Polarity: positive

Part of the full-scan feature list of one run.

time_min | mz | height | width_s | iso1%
17.30 | 623.637 | 3.0e1 | 8 | -
17.30 | 599.529 | 2.2e1 | 6 | -
17.30 | 699.686 | 2.0e1 | 4 | -
17.30 | 422.394 | 1.5e1 | 8 | -
17.30 | 752.751 | 1.1e1 | 3 | -
17.31 | 605.575 | 3.4e1 | 4 | -
17.31 | 674.641 | 3.3e1 | 6 | -
17.31 | 644.623 | 3.2e1 | 7 | -
17.31 | 665.650 | 2.8e1 | 6 | -
17.31 | 589.555 | 2.7e1 | 6 | -
17.31 | 521.486 | 1.6e1 | 3 | -
17.31 | 526.431 | 1.4e1 | 4 | -
17.32 | 676.657 | 3.6e1 | 4 | -
17.32 | 663.644 | 3.0e1 | 4 | -
17.32 | 601.547 | 2.8e1 | 3 | -
17.32 | 547.518 | 2.4e1 | 3 | -
17.33 | 702.711 | 2.8e1 | 7 | -
17.33 | 689.670 | 2.4e1 | 5 | -
17.33 | 820.735 | 1.2e1 | 6 | -
17.33 | 147.941 | 1.0e1 | 9 | -
17.34 | 568.582 | 3.6e1 | 3 | -
17.34 | 678.674 | 3.5e1 | 4 | -
17.34 | 265.971 | 3.4e1 | 7 | -
17.34 | 658.630 | 3.3e1 | 8 | -
17.34 | 522.504 | 3.1e1 | 10 | -
17.34 | 668.613 | 2.9e1 | 5 | -
17.34 | 560.524 | 2.5e1 | 5 | -
17.34 | 525.536 | 1.8e1 | 5 | -
17.34 | 102.096 | 1.3e1 | 5 | -
17.34 | 315.187 | 8.1e0 | 6 | -
17.34 | 582.602 | 3.7e1 | 3 | -
17.34 | 512.526 | 1.7e1 | 8 | -
17.34 | 497.503 | 1.5e1 | 4 | -
17.35 | 704.696 | 3.1e1 | 5 | -
17.35 | 129.993 | 2.9e1 | 16 | -
17.35 | 671.622 | 2.5e1 | 3 | -
17.35 | 539.540 | 2.4e1 | 4 | -
17.35 | 215.131 | 2.0e1 | 4 | -
17.35 | 541.572 | 1.8e1 | 6 | -
17.35 | 147.937 | 1.1e1 | 5 | -
17.36 | 563.534 | 2.8e1 | 10 | -
17.36 | 724.691 | 2.0e1 | 6 | -
17.36 | 419.323 | 1.3e1 | 5 | -
17.36 | 149.027 | 1.0e1 | 6 | -
17.37 | 629.581 | 2.7e1 | 20 | -
17.37 | 663.652 | 2.7e1 | 6 | -
17.37 | 339.354 | 2.6e1 | 7 | -
17.37 | 615.554 | 2.6e1 | 4 | -
17.37 | 484.491 | 1.2e1 | 5 | -
17.38 | 236.984 | 1.1e1 | 3 | -
17.39 | 536.527 | 3.7e1 | 4 | -
17.39 | 610.629 | 3.7e1 | 4 | -
17.39 | 526.542 | 2.9e1 | 15 | -
17.39 | 612.555 | 2.0e1 | 4 | -
17.39 | 737.730 | 1.3e1 | 7 | -
17.39 | 326.883 | 1.1e1 | 9 | -
17.39 | 663.458 | 8.1e0 | 4 | -
17.39 | 430.924 | 8.1e0 | 6 | -
17.39 | 567.562 | 3.0e1 | 11 | -
17.39 | 540.551 | 2.8e1 | 3 | -
17.39 | 603.573 | 2.7e1 | 5 | -
17.39 | 716.681 | 2.3e1 | 8 | -
17.39 | 825.726 | 1.9e1 | 6 | -
17.39 | 359.237 | 1.4e1 | 5 | -
17.39 | 709.664 | 1.4e1 | 5 | -
17.40 | 562.543 | 3.5e1 | 4 | -
17.40 | 684.643 | 2.5e1 | 5 | -
17.40 | 510.510 | 2.1e1 | 4 | -
17.41 | 679.706 | 1.9e1 | 5 | -
17.41 | 508.499 | 1.7e1 | 5 | -
17.41 | 517.450 | 1.5e1 | 7 | -
17.41 | 124.088 | 1.3e1 | 9 | -
17.42 | 146.984 | 3.6e1 | 4 | -
17.42 | 102.091 | 2.1e1 | 5 | -
17.42 | 486.509 | 1.1e1 | 4 | -
17.43 | 569.591 | 1.8e1 | 7 | -
17.44 | 553.560 | 2.7e1 | 4 | -
17.44 | 600.552 | 2.7e1 | 3 | -
17.44 | 699.660 | 2.1e1 | 8 | -
17.44 | 681.613 | 2.0e1 | 4 | -
17.44 | 136.021 | 1.0e1 | 6 | -
17.45 | 695.663 | 2.2e1 | 2 | -
17.45 | 479.459 | 9.1e0 | 5 | -
17.45 | 149.935 | 8.1e0 | 8 | -
17.45 | 524.524 | 3.2e1 | 6 | -
17.45 | 577.558 | 2.8e1 | 4 | -
17.45 | 548.522 | 2.7e1 | 5 | -
17.45 | 708.694 | 2.4e1 | 4 | -
17.45 | 508.487 | 2.4e1 | 5 | -
17.45 | 520.497 | 2.2e1 | 8 | -
17.45 | 526.438 | 1.7e1 | 6 | -
17.45 | 523.496 | 1.5e1 | 6 | -
17.45 | 514.535 | 1.3e1 | 11 | -
17.45 | 757.735 | 9.8e0 | 5 | -
17.46 | 609.610 | 3.5e1 | 8 | -
17.46 | 534.503 | 2.7e1 | 10 | -
17.46 | 625.564 | 2.6e1 | 4 | -
17.46 | 546.497 | 2.2e1 | 6 | -
17.46 | 549.519 | 1.8e1 | 3 | -
17.46 | 112.088 | 1.1e1 | 2 | -
